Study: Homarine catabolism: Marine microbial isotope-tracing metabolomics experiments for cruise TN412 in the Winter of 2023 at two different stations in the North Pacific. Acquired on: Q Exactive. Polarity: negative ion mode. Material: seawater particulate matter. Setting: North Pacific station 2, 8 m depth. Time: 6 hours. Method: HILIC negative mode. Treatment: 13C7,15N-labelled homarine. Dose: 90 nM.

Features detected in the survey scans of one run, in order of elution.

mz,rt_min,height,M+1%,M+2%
115.039,5.80,5.1e4,-,-
162.067,5.84,4.5e5,-,-
90.009,5.84,4.5e5,-,-
135.067,5.84,4.2e5,-,-
134.071,5.84,4.0e5,-,-
149.046,5.84,3.8e5,-,-
146.071,5.84,3.6e5,-,-
172.062,5.84,3.5e5,-,-
189.078,5.84,3.2e5,-,-
93.008,5.84,3.1e5,-,-
202.073,5.84,2.4e5,-,-
133.040,5.84,2.4e5,-,-
161.046,5.84,2.4e5,-,-
200.094,5.84,2.2e5,-,-
225.089,5.84,2.2e5,-,-
187.062,5.84,2.1e5,-,-
216.089,5.84,2.0e5,-,-
135.055,5.84,2.0e5,-,-
119.024,5.84,2.0e5,-,-
184.062,5.84,1.9e5,-,-
148.062,5.84,1.9e5,-,-
158.046,5.84,1.8e5,-,-
152.046,5.84,1.8e5,-,-
165.077,5.84,1.8e5,-,-
179.057,5.84,1.8e5,-,-
117.020,5.84,1.6e5,-,-
151.062,5.84,1.6e5,-,-
112.040,5.84,1.5e5,-,-
204.089,5.84,1.5e5,-,-
178.061,5.84,1.5e5,-,-
120.019,5.84,1.4e5,-,-
174.067,5.84,1.4e5,-,-
164.046,5.84,1.3e5,-,-
94.004,5.84,1.3e5,-,-
93.045,5.84,1.2e5,-,-
146.054,5.84,1.2e5,-,-
96.008,5.84,1.2e5,-,-
139.050,5.84,1.2e5,-,-
230.105,5.84,1.1e5,-,-
217.084,5.84,1.0e5,-,-
199.073,5.84,1.0e5,-,-
201.089,5.84,1.0e5,-,-
141.066,5.84,1.0e5,-,-
196.062,5.84,9.8e4,-,-
193.073,5.84,9.7e4,-,-
215.105,5.84,9.5e4,-,-
110.024,5.84,9.1e4,-,-
110.071,5.84,9.1e4,-,-
229.084,5.84,9.0e4,-,-
211.073,5.84,8.9e4,-,-
200.057,5.84,8.9e4,-,-
126.066,5.84,8.7e4,-,-
237.089,5.84,7.9e4,-,-
147.056,5.84,7.9e4,-,-
139.062,5.84,7.7e4,-,-
115.050,5.84,7.6e4,-,-
189.089,5.84,7.3e4,-,-
80.024,5.84,7.3e4,-,-
72.008,5.84,7.0e4,-,-
182.047,5.84,5.9e4,-,-
87.008,5.84,5.1e4,-,-
64.018,5.84,4.8e4,-,-
96.987,5.84,4.5e4,-,-
126.030,5.84,4.5e4,-,-
93.019,5.84,4.1e4,-,-
506.832,5.86,5.2e4,-,-
87.044,5.87,3.2e5,-,-
294.904,5.87,2.2e5,-,-
400.868,5.87,1.6e5,-,-
160.070,5.89,5.6e4,-,-
612.796,5.89,4.9e4,-,-
119.060,5.90,2.1e5,-,-
142.040,5.90,1.1e5,-,-
172.070,5.90,7.2e4,-,-
197.083,5.90,7.0e4,-,-
312.011,5.90,5.5e4,-,-
68.024,5.90,5.2e4,-,-
148.070,5.90,5.1e4,-,-
82.048,5.90,4.8e4,-,-
116.024,5.92,3.0e5,-,-
89.013,5.94,2.3e5,-,-
183.067,5.94,1.3e5,-,-
115.029,5.94,1.0e5,-,-
440.861,5.94,7.7e4,-,-
251.105,5.94,6.6e4,-,-
157.012,5.94,4.6e4,-,-
213.089,5.95,1.7e5,-,-
191.093,5.95,1.3e5,-,-
169.051,5.95,8.3e4,-,-
212.132,5.95,4.7e4,-,-
129.045,5.95,4.6e4,-,-
119.043,5.95,4.5e4,-,-
227.105,5.97,7.2e4,-,-
149.054,5.97,5.2e4,-,-
199.170,5.97,4.7e4,-,-
283.637,5.97,4.4e4,-,-
173.046,5.98,1.6e5,-,-
147.030,5.98,1.2e5,-,-
239.105,5.98,7.9e4,-,-
99.055,5.98,7.2e4,-,-
159.030,5.98,6.3e4,-,-
242.105,5.98,4.3e4,-,-
125.071,6.00,7.0e4,-,-
77.968,6.00,6.1e4,-,-
347.886,6.00,4.7e4,-,-
198.078,6.03,2.5e5,-,-
119.048,6.03,7.3e4,-,-
96.044,6.03,6.6e4,-,-
137.071,6.03,6.6e4,-,-
176.093,6.03,6.5e4,-,-
199.062,6.03,5.4e4,-,-
177.041,6.03,5.4e4,-,-
165.041,6.03,4.2e4,-,-
107.024,6.04,4.5e5,-,-
96.056,6.04,4.4e5,-,-
138.066,6.04,4.3e5,-,-
86.024,6.04,4.1e5,-,-
186.078,6.04,4.1e5,10,-
108.056,6.04,4.1e5,-,-
67.029,6.04,3.9e5,-,-
76.987,6.04,3.8e5,-,-
177.078,6.04,3.6e5,-,-
108.019,6.04,3.6e5,-,-
144.056,6.04,3.4e5,-,-
173.083,6.04,3.3e5,-,-
97.040,6.04,3.3e5,-,-
121.040,6.04,3.1e5,-,-
69.008,6.04,2.8e5,-,-
99.019,6.04,2.6e5,-,-
161.082,6.04,2.4e5,-,-
125.035,6.04,2.3e5,-,-
98.024,6.04,1.9e5,-,-
160.051,6.04,1.8e5,-,-
84.019,6.04,1.8e5,-,-
104.024,6.04,1.8e5,-,-
190.073,6.04,1.7e5,-,-
160.062,6.04,1.7e5,-,-
146.035,6.04,1.7e5,-,-
174.078,6.04,1.7e5,-,-
94.029,6.04,1.7e5,-,-
123.067,6.04,1.6e5,-,-
107.037,6.04,1.6e5,-,-
112.051,6.04,1.5e5,-,-
166.062,6.04,1.5e5,-,-
137.035,6.04,1.5e5,-,-
98.035,6.04,1.5e5,-,-
185.083,6.04,1.5e5,-,-
94.040,6.04,1.5e5,-,-
164.082,6.04,1.4e5,-,-
79.029,6.04,1.4e5,-,-
140.046,6.04,1.3e5,-,-
188.093,6.04,1.3e5,-,-
137.046,6.04,1.3e5,-,-
135.030,6.04,1.3e5,-,-
127.050,6.04,1.2e5,-,-
95.060,6.04,1.2e5,-,-
100.039,6.04,1.2e5,-,-
158.072,6.04,1.2e5,-,-
201.078,6.04,1.1e5,-,-
122.071,6.04,1.1e5,-,-
149.082,6.04,1.1e5,-,-
85.040,6.04,1.1e5,-,-
203.093,6.04,1.1e5,-,-
176.082,6.04,9.7e4,-,-
73.016,6.04,9.4e4,-,-
76.003,6.04,9.3e4,-,-
150.030,6.04,9.0e4,-,-
176.057,6.04,7.5e4,-,-
64.018,6.04,7.3e4,-,-
85.003,6.04,6.4e4,-,-
96.019,6.04,5.9e4,-,-
192.089,6.04,5.4e4,-,-
179.093,6.04,5.3e4,-,-
170.046,6.04,5.3e4,-,-
224.094,6.04,5.1e4,-,-
176.046,6.04,4.9e4,-,-
220.084,6.04,4.9e4,-,-
126.030,6.04,4.9e4,-,-
100.003,6.04,4.6e4,-,-
78.918,6.04,4.5e4,-,-
135.038,6.04,4.5e4,-,-
156.056,6.06,1.4e5,-,-
241.084,6.06,5.9e4,-,-
131.060,6.06,5.6e4,-,-
212.235,6.07,4.3e4,-,-
84.044,6.09,1.4e5,-,-
210.078,6.09,1.2e5,-,-
151.070,6.09,5.8e4,-,-
226.085,6.09,4.2e4,-,-
257.115,6.09,4.1e4,-,-
148.112,6.10,5.6e4,-,-
293.176,6.10,5.5e4,-,-
97.003,6.10,4.8e4,-,-
61.027,6.12,7.7e4,-,-
129.091,6.12,5.5e4,-,-
235.121,6.14,8.7e4,-,-
214.080,6.15,1.5e5,-,-
134.046,6.15,7.6e4,-,-
347.886,6.15,4.7e4,-,-
92.032,6.17,1.1e5,-,-
228.089,6.17,1.1e5,-,-
146.046,6.17,8.2e4,-,-
134.054,6.17,5.4e4,-,-
122.054,6.17,4.8e4,-,-
162.078,6.18,2.1e5,-,-
89.013,6.18,2.1e5,-,-
113.035,6.18,1.6e5,-,-
114.019,6.18,1.3e5,-,-
117.045,6.18,1.2e5,-,-
188.057,6.18,1.1e5,-,-
166.061,6.18,1.1e5,-,-
123.019,6.18,1.1e5,-,-
138.030,6.18,1.1e5,-,-
134.059,6.18,9.9e4,-,-
243.100,6.18,9.4e4,-,-
91.039,6.18,9.0e4,-,-
187.073,6.18,8.7e4,-,-
72.992,6.18,8.2e4,-,-
178.073,6.18,8.0e4,-,-
119.035,6.18,7.5e4,-,-
123.030,6.18,7.2e4,-,-
143.035,6.18,7.0e4,-,-
87.019,6.18,5.9e4,-,-
199.062,6.18,5.6e4,-,-
215.105,6.18,5.2e4,-,-
132.039,6.18,5.2e4,-,-
131.060,6.18,5.2e4,-,-
215.093,6.18,5.0e4,-,-
251.105,6.18,4.4e4,-,-
149.071,6.18,4.3e4,-,-
168.077,6.18,4.2e4,-,-
182.047,6.20,4.1e4,-,-
200.057,6.21,4.8e4,-,-
68.024,6.21,4.7e4,-,-
134.046,6.23,5.8e4,-,-
66.017,6.23,4.1e4,-,-
231.100,6.23,4.1e4,-,-
121.059,6.24,8.5e4,-,-
255.100,6.24,5.0e4,-,-
242.105,6.24,4.9e4,-,-
175.098,6.24,4.4e4,-,-
226.981,6.24,4.1e4,-,-
224.046,6.27,7.1e4,-,-
83.043,6.27,5.6e4,-,-
144.060,6.29,1.5e5,-,-
136.039,6.29,1.4e5,-,-
290.018,6.29,5.2e4,-,-
96.976,6.30,1.2e5,-,-
330.010,6.30,4.3e4,-,-
473.283,6.32,4.1e4,-,-
80.964,6.33,4.2e5,-,-
239.140,6.33,6.9e4,-,-
143.057,6.33,6.7e4,-,-
212.235,6.33,5.9e4,-,-
172.007,6.33,5.5e4,-,-
281.997,6.35,4.4e4,-,-
61.017,6.36,3.5e5,-,-
92.049,6.36,1.2e5,-,-
211.912,6.36,7.9e4,-,-
99.067,6.36,6.4e4,-,-
115.039,6.38,4.6e4,-,-
146.046,6.41,5.2e4,-,-
187.081,6.41,4.7e4,-,-
176.093,6.41,4.6e4,-,-
199.170,6.42,4.7e4,-,-
241.085,6.44,4.6e4,-,-
61.036,6.46,7.3e4,-,-
312.011,6.46,6.5e4,-,-
96.044,6.47,4.5e4,-,-
112.039,6.47,4.3e4,-,-
213.074,6.49,1.6e5,-,-
137.046,6.49,7.9e4,-,-
212.017,6.49,4.7e4,-,-
207.066,6.50,5.3e4,-,-
116.034,6.52,4.2e4,-,-
61.001,6.53,2.5e5,-,-
164.071,6.53,1.1e5,-,-
150.030,6.53,5.7e4,-,-
111.019,6.56,2.1e5,-,-
218.104,6.56,4.8e4,-,-
205.073,6.56,4.1e4,-,-
200.057,6.58,5.1e4,-,-
141.030,6.59,5.3e4,-,-
238.127,6.59,5.1e4,-,-
151.050,6.59,4.2e4,-,-
61.027,6.61,7.5e4,-,-
506.833,6.62,5.4e4,-,-
196.062,6.64,5.5e4,-,-
78.966,6.64,4.1e4,-,-
172.121,6.66,4.5e4,-,-
76.969,6.67,4.5e5,-,-
199.170,6.67,4.2e4,-,-
77.968,6.69,4.8e4,-,-
214.080,6.70,1.8e5,-,-
250.036,6.70,4.1e4,-,-
61.037,6.72,5.9e4,-,-
96.984,6.72,5.2e4,-,-
142.040,6.75,5.0e4,-,-
137.071,6.75,4.5e4,-,-
151.039,6.75,4.4e4,-,-
184.062,6.76,8.5e4,-,-
121.028,6.76,7.4e4,-,-
184.007,6.76,6.4e4,-,-
377.983,6.76,4.8e4,-,-
191.057,6.79,4.3e4,-,-
96.959,6.81,7.8e4,-,-
268.925,6.81,4.4e4,-,-
400.868,6.82,1.7e5,-,-
79.956,6.84,6.7e4,-,-
61.027,6.86,6.7e4,-,-
337.906,6.86,5.0e4,-,-
61.017,6.87,4.4e5,-,-
312.012,6.87,7.7e4,-,-
212.236,6.87,5.2e4,-,-
272.019,6.89,4.6e4,-,-
148.112,6.89,4.2e4,-,-
211.073,6.93,4.2e4,-,-
115.039,6.95,5.1e4,-,-
122.035,6.98,1.9e5,-,-
85.040,6.98,4.5e4,-,-
94.004,6.98,4.2e4,-,-
76.969,6.99,4.3e5,-,-
612.797,6.99,5.8e4,-,-
347.886,7.09,6.2e4,-,-
440.861,7.10,6.9e4,-,-
72.008,7.10,5.3e4,-,-
179.057,7.10,4.1e4,-,-
61.036,7.13,7.7e4,-,-
154.947,7.13,5.3e4,-,-
212.132,7.13,5.0e4,-,-
102.055,7.15,1.3e5,-,-
367.882,7.15,5.2e4,-,-
87.008,7.18,4.5e4,-,-
146.965,7.19,1.2e5,-,-
135.030,7.19,1.0e5,-,-
61.003,7.19,8.9e4,-,-
61.027,7.19,6.9e4,-,-
214.081,7.22,1.3e5,-,-
101.023,7.22,4.1e4,-,-
152.001,7.27,5.5e4,-,-
61.017,7.30,4.2e5,-,-
211.912,7.30,7.6e4,-,-
212.235,7.30,5.1e4,-,-
137.071,7.30,4.7e4,-,-
178.061,7.33,4.3e4,-,-
95.975,7.36,4.1e4,-,-
61.004,7.38,9.3e4,-,-
114.019,7.39,1.2e5,-,-
191.057,7.39,6.3e4,-,-
506.833,7.42,5.8e4,-,-
61.017,7.44,4.1e5,-,-
90.009,7.46,2.7e5,-,-
125.035,7.47,1.3e5,-,-
146.046,7.47,7.4e4,-,-
84.027,7.47,7.4e4,-,-
155.035,7.47,5.8e4,-,-
132.019,7.47,5.6e4,-,-
119.048,7.47,4.5e4,-,-
158.035,7.47,4.4e4,-,-
229.084,7.47,4.4e4,-,-
227.105,7.47,4.3e4,-,-
80.964,7.50,4.6e5,-,-
283.630,7.50,4.2e4,-,-
133.040,7.52,1.4e5,-,-
143.035,7.52,9.4e4,-,-
199.062,7.52,5.6e4,-,-
146.054,7.52,5.5e4,-,-
93.045,7.52,5.1e4,-,-
201.089,7.52,5.0e4,-,-
154.061,7.52,4.9e4,-,-
241.084,7.52,4.9e4,-,-
162.030,7.52,4.3e4,-,-
187.098,7.52,4.2e4,-,-
211.073,7.52,4.2e4,-,-
112.998,7.52,4.2e4,-,-
146.024,7.52,4.1e4,-,-
169.051,7.53,6.3e4,-,-
76.003,7.53,6.0e4,-,-
131.043,7.53,4.8e4,-,-
151.050,7.53,4.6e4,-,-
283.637,7.53,4.5e4,-,-
116.927,7.55,1.3e5,-,-
135.970,7.55,8.1e4,-,-
73.016,7.55,6.6e4,-,-
61.001,7.56,4.0e5,-,-
212.132,7.58,4.5e4,-,-
96.969,7.58,4.4e4,-,-
76.990,7.58,4.2e4,-,-
76.987,7.59,2.5e5,-,-
130.086,7.61,1.8e5,-,-
166.061,7.67,5.9e4,-,-
87.008,7.67,5.3e4,-,-
72.992,7.69,4.4e4,-,-
76.969,7.70,4.4e5,-,-
155.082,7.70,6.1e4,-,-
172.062,7.72,1.7e5,-,-
61.003,7.72,1.0e5,-,-
103.029,7.72,4.5e4,-,-
147.055,7.72,4.5e4,-,-
61.017,7.73,3.6e5,-,-
